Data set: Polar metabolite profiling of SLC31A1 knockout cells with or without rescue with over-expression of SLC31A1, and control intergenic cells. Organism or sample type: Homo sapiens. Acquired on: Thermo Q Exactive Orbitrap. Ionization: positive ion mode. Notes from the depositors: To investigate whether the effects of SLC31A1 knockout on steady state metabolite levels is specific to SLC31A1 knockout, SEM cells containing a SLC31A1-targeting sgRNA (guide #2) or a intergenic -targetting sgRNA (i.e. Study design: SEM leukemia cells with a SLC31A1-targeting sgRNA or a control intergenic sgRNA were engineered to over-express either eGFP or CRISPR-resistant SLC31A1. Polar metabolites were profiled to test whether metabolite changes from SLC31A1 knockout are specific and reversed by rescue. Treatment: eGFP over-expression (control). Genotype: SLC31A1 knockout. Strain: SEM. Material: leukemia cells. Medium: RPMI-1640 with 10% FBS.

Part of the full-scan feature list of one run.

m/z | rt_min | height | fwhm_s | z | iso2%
195.038 | 9.24 | 2.4e5 | 10 | - | -
147.070 | 9.26 | 2.9e6 | 14 | - | -
122.071 | 9.26 | 2.5e6 | 43 | - | -
235.634 | 9.26 | 1.4e6 | 16 | 2 | -
230.186 | 9.26 | 9.0e5 | 41 | - | -
147.030 | 9.26 | 8.8e5 | 14 | - | -
686.099 | 9.26 | 7.9e5 | 10 | - | -
304.161 | 9.26 | 6.9e5 | 16 | - | -
141.051 | 9.26 | 3.1e5 | 40 | - | -
147.068 | 9.29 | 1.3e6 | 8 | - | -
130.043 | 9.29 | 1.1e6 | 6 | - | -
130.010 | 9.29 | 7.0e5 | 14 | - | -
185.032 | 9.29 | 4.6e5 | 14 | - | -
126.066 | 9.29 | 4.5e5 | 27 | - | -
137.034 | 9.29 | 3.0e5 | 18 | - | -
182.058 | 9.29 | 2.9e5 | 11 | - | -
236.077 | 9.29 | 2.7e5 | 13 | - | -
358.164 | 9.29 | 2.5e5 | 14 | - | -
218.186 | 9.29 | 2.4e5 | 30 | - | -
124.041 | 9.29 | 2.4e5 | 24 | - | -
690.112 | 9.29 | 2.4e5 | 16 | - | -
110.027 | 9.32 | 9.7e5 | 13 | - | -
151.048 | 9.32 | 4.2e5 | 14 | - | -
237.196 | 9.32 | 3.4e5 | 34 | - | -
82.065 | 9.32 | 3.1e5 | 22 | - | -
177.123 | 9.32 | 3.0e5 | 18 | - | -
445.979 | 9.32 | 2.5e5 | 37 | - | -
130.045 | 9.34 | 2.4e6 | 18 | - | -
147.084 | 9.34 | 1.7e6 | 14 | - | -
130.056 | 9.34 | 1.5e6 | 14 | - | -
130.089 | 9.34 | 9.9e5 | 14 | - | -
147.087 | 9.34 | 7.2e5 | 11 | - | -
73.790 | 9.34 | 7.1e5 | 14 | - | -
130.059 | 9.34 | 6.2e5 | 13 | - | -
130.011 | 9.34 | 6.0e5 | 14 | - | -
73.789 | 9.34 | 5.2e5 | 16 | - | -
470.261 | 9.34 | 5.0e5 | 16 | - | -
768.091 | 9.34 | 4.9e5 | 14 | - | -
225.054 | 9.34 | 4.5e5 | 19 | - | -
147.090 | 9.34 | 3.4e5 | 14 | - | -
125.038 | 9.34 | 3.0e5 | 29 | - | -
127.087 | 9.34 | 2.3e5 | 38 | - | -
154.044 | 9.34 | 2.3e5 | 22 | - | -
147.081 | 9.37 | 2.2e6 | 18 | - | -
130.054 | 9.37 | 1.9e6 | 16 | - | -
272.172 | 9.37 | 1.1e6 | 22 | 1 | -
332.562 | 9.37 | 8.9e5 | 18 | - | -
220.082 | 9.37 | 5.7e5 | 13 | - | -
542.069 | 9.37 | 5.6e5 | 11 | - | -
130.064 | 9.37 | 3.0e5 | 13 | - | -
200.103 | 9.37 | 2.9e5 | 35 | - | -
428.037 | 9.37 | 2.9e5 | 14 | - | -
246.108 | 9.37 | 2.7e5 | 37 | - | -
399.187 | 9.37 | 2.6e5 | 13 | - | -
199.071 | 9.40 | 1.8e6 | 16 | - | -
167.048 | 9.40 | 1.6e6 | 13 | - | -
190.118 | 9.40 | 9.0e5 | 14 | - | -
216.063 | 9.40 | 7.0e5 | 13 | - | -
108.011 | 9.40 | 6.6e5 | 11 | - | -
243.098 | 9.40 | 5.1e5 | 32 | - | -
127.021 | 9.40 | 4.7e5 | 11 | - | -
130.062 | 9.40 | 3.2e5 | 14 | - | -
210.087 | 9.40 | 2.8e5 | 40 | - | -
154.061 | 9.40 | 2.8e5 | 27 | - | -
251.036 | 9.42 | 8.0e5 | 11 | - | -
773.077 | 9.42 | 7.7e5 | 10 | - | -
143.049 | 9.42 | 5.3e5 | 13 | - | -
259.092 | 9.42 | 3.5e5 | 10 | - | -
139.086 | 9.42 | 3.0e5 | 34 | - | -
144.077 | 9.42 | 2.9e5 | 13 | - | -
276.155 | 9.42 | 2.7e5 | 13 | - | -
775.074 | 9.42 | 2.7e5 | 6 | - | -
244.165 | 9.45 | 1.2e6 | 51 | - | -
89.107 | 9.45 | 7.4e5 | 35 | - | -
523.048 | 9.45 | 6.2e5 | 10 | - | -
124.059 | 9.45 | 5.9e5 | 26 | - | -
398.033 | 9.45 | 5.8e5 | 11 | - | -
74.024 | 9.45 | 5.0e5 | 13 | - | -
136.087 | 9.45 | 4.8e5 | 27 | - | -
134.058 | 9.45 | 4.8e5 | 13 | - | -
133.066 | 9.45 | 4.4e5 | 8 | - | -
329.193 | 9.45 | 4.4e5 | 14 | - | -
508.105 | 9.45 | 4.1e5 | 6 | - | -
126.027 | 9.45 | 3.4e5 | 10 | - | -
133.065 | 9.45 | 3.2e5 | 6 | - | -
133.068 | 9.45 | 2.8e5 | 6 | - | -
795.059 | 9.45 | 2.4e5 | 8 | - | -
129.139 | 9.48 | 2.4e6 | 37 | - | -
112.087 | 9.48 | 1.8e6 | 24 | 1 | -
158.165 | 9.48 | 1.5e6 | 59 | 1 | -
249.108 | 9.48 | 1.4e6 | 24 | 1 | -
389.178 | 9.48 | 8.7e5 | 10 | - | -
88.039 | 9.48 | 8.0e5 | 11 | - | -
176.103 | 9.48 | 7.5e5 | 13 | - | -
157.061 | 9.48 | 6.9e5 | 14 | - | -
148.004 | 9.48 | 5.4e5 | 16 | - | -
230.044 | 9.48 | 3.9e5 | 16 | - | -
420.015 | 9.48 | 3.2e5 | 13 | - | -
304.114 | 9.48 | 3.2e5 | 13 | - | -
387.199 | 9.48 | 2.9e5 | 13 | - | -
96.064 | 9.48 | 2.6e5 | 22 | - | -
301.187 | 9.48 | 2.5e5 | 8 | - | -
155.043 | 9.50 | 2.2e6 | 11 | - | -
112.112 | 9.50 | 1.1e6 | 48 | - | -
169.986 | 9.50 | 8.0e5 | 22 | - | -
205.118 | 9.50 | 4.3e5 | 11 | - | -
112.051 | 9.50 | 3.8e5 | 24 | - | -
344.066 | 9.50 | 3.2e5 | 13 | - | -
133.056 | 9.50 | 3.2e5 | 8 | - | -
187.225 | 9.50 | 3.0e5 | 30 | - | -
227.148 | 9.53 | 1.1e6 | 13 | - | -
666.132 | 9.53 | 8.7e5 | 13 | - | -
153.000 | 9.53 | 8.1e5 | 43 | - | -
219.134 | 9.53 | 7.8e5 | 11 | - | -
172.060 | 9.53 | 7.1e5 | 13 | - | -
233.077 | 9.53 | 6.8e5 | 18 | - | -
333.107 | 9.53 | 2.8e5 | 14 | - | -
72.044 | 9.53 | 2.8e5 | 16 | - | -
134.045 | 9.53 | 2.6e5 | 10 | - | -
190.071 | 9.56 | 2.6e6 | 13 | 1 | -
263.087 | 9.56 | 1.8e6 | 13 | 1 | -
361.172 | 9.56 | 4.0e5 | 14 | - | -
191.066 | 9.56 | 3.6e5 | 14 | - | -
196.108 | 9.56 | 3.4e5 | 16 | - | -
104.074 | 9.56 | 2.7e5 | 8 | - | -
255.059 | 9.56 | 2.7e5 | 10 | - | -
212.053 | 9.58 | 1.4e6 | 11 | - | -
128.071 | 9.58 | 6.4e5 | 16 | - | -
177.025 | 9.58 | 2.5e5 | 11 | - | -
104.067 | 9.58 | 2.5e5 | 8 | - | -
100.076 | 9.61 | 9.3e5 | 18 | - | -
203.114 | 9.61 | 3.7e5 | 10 | - | -
263.074 | 9.61 | 3.1e5 | 11 | - | -
274.103 | 9.61 | 2.6e5 | 37 | - | -
124.041 | 9.61 | 2.4e5 | 10 | - | -
189.087 | 9.64 | 2.2e6 | 13 | - | -
90.091 | 9.64 | 2.0e6 | 32 | - | -
227.114 | 9.64 | 1.4e6 | 14 | 1 | -
101.060 | 9.64 | 1.4e6 | 14 | - | -
202.155 | 9.64 | 6.1e5 | 27 | - | -
162.076 | 9.64 | 4.5e5 | 18 | - | -
267.098 | 9.64 | 4.4e5 | 11 | - | -
171.185 | 9.64 | 4.2e5 | 22 | - | -
202.071 | 9.64 | 4.0e5 | 10 | - | -
217.082 | 9.64 | 2.8e5 | 21 | - | -
142.123 | 9.64 | 2.8e5 | 16 | - | -
205.082 | 9.64 | 2.6e5 | 18 | - | -
120.044 | 9.64 | 2.5e5 | 10 | - | -
187.071 | 9.64 | 2.4e5 | 18 | - | -
229.082 | 9.66 | 1.0e6 | 11 | - | -
333.177 | 9.66 | 6.3e5 | 14 | - | -
118.065 | 9.66 | 6.2e5 | 21 | - | -
391.194 | 9.66 | 5.2e5 | 13 | - | -
218.114 | 9.66 | 3.8e5 | 8 | - | -
231.061 | 9.66 | 3.5e5 | 8 | - | -
176.092 | 9.66 | 3.1e5 | 16 | - | -
177.087 | 9.66 | 2.5e5 | 13 | - | -
252.108 | 9.69 | 1.9e6 | 8 | - | -
81.045 | 9.69 | 1.0e6 | 34 | - | -
98.071 | 9.69 | 9.9e5 | 14 | - | -
199.144 | 9.69 | 9.6e5 | 10 | - | -
403.194 | 9.69 | 3.7e5 | 8 | - | -
250.093 | 9.72 | 2.4e6 | 11 | - | -
363.188 | 9.72 | 9.4e5 | 8 | - | -
234.077 | 9.72 | 6.8e5 | 10 | - | -
425.045 | 9.72 | 6.5e5 | 13 | - | -
215.066 | 9.72 | 5.9e5 | 10 | - | -
245.233 | 9.72 | 4.2e5 | 10 | - | -
250.051 | 9.72 | 3.4e5 | 6 | - | -
161.128 | 9.74 | 3.1e6 | 14 | - | -
110.057 | 9.74 | 1.6e6 | 10 | - | -
86.096 | 9.74 | 1.3e6 | 6 | - | -
538.134 | 9.74 | 9.8e5 | 11 | - | -
264.055 | 9.77 | 1.3e6 | 22 | - | -
198.053 | 9.77 | 8.0e5 | 10 | - | -
168.138 | 9.77 | 6.7e5 | 57 | - | -
222.029 | 9.80 | 3.2e6 | 19 | - | -
263.050 | 9.80 | 2.3e6 | 24 | - | -
399.130 | 9.80 | 2.2e6 | 6 | - | -
582.210 | 9.80 | 2.0e6 | 8 | - | -
184.053 | 9.80 | 1.6e6 | 5 | - | -
184.092 | 9.82 | 2.6e6 | 16 | - | -
184.102 | 9.82 | 2.1e6 | 11 | - | -
183.801 | 9.82 | 7.2e5 | 19 | - | -
184.036 | 9.82 | 6.9e5 | 18 | - | -
86.096 | 9.85 | 2.8e6 | 8 | - | -
148.054 | 9.85 | 2.6e6 | 13 | - | -
367.115 | 9.85 | 2.5e6 | 11 | - | -
148.068 | 9.85 | 1.5e6 | 13 | - | -
71.073 | 9.85 | 8.1e5 | 14 | - | -
166.026 | 9.88 | 1.5e6 | 18 | - | -
136.064 | 9.88 | 1.1e6 | 14 | - | -
131.034 | 9.88 | 1.0e6 | 11 | - | -
288.047 | 9.88 | 7.7e5 | 14 | - | -
353.096 | 9.88 | 7.7e5 | 11 | - | -
184.095 | 9.90 | 3.1e6 | 18 | - | -
184.009 | 9.90 | 2.5e6 | 14 | 3 | -
184.055 | 9.90 | 1.7e6 | 16 | - | -
149.057 | 9.90 | 1.5e6 | 18 | - | -
184.013 | 9.90 | 1.4e6 | 14 | - | -
